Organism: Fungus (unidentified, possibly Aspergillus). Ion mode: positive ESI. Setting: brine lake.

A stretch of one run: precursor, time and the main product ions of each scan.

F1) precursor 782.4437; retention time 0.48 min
550.607:57 548.610:76 546.613:59 490.652:65 488.654:69 434.690:42 432.694:99 430.696:100 372.737:47 256.820:40

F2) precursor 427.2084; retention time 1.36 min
409.197:4 391.186:23 374.179:4 373.176:19 344.169:15 343.166:100 297.161:5 265.155:6 244.097:5

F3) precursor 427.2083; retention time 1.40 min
409.198:5 391.187:22 373.176:18 345.180:6 344.168:17 343.166:100 341.150:4 297.160:5 265.154:6 264.123:5

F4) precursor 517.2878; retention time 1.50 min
517.288:29 515.279:8 515.212:6 514.263:6 514.183:6 405.236:9 276.164:7 275.161:23 258.154:19 257.150:100

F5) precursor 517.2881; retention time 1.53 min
517.287:37 515.280:12 515.245:11 515.174:7 514.241:9 514.193:8 405.234:7 275.161:19 258.152:19 257.150:100

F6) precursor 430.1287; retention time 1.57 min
427.268:14 355.097:46 344.169:10 343.166:24 337.087:14 327.101:10 318.127:9 301.085:50 285.062:10 284.059:100

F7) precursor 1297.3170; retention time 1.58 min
1297.324:100 1293.912:3 1293.715:3 1293.523:3 1293.334:2 1288.113:2 1264.023:2 793.230:2 773.255:2 771.248:8

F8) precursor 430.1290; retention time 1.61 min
427.186:8 356.099:10 355.096:46 343.164:7 337.085:10 301.086:43 285.062:8 284.059:100 271.176:8 264.069:7

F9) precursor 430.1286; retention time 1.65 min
427.203:10 427.151:11 386.196:9 355.095:52 337.086:10 301.085:52 285.062:10 284.059:100 271.177:10 264.071:9

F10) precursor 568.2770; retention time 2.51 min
568.271:13 566.184:13 565.276:15 565.229:13 361.194:30 360.192:100 356.160:17 328.166:22 319.131:12 295.163:17

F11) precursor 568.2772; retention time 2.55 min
568.273:14 565.262:17 425.217:18 361.196:17 360.192:100 356.160:23 336.089:15 293.049:42 284.139:21 275.036:19

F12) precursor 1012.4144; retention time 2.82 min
1012.416:78 1005.917:51 1005.669:68 1005.417:71 1005.168:53 976.147:45 975.898:74 975.648:100 975.399:77 267.149:54
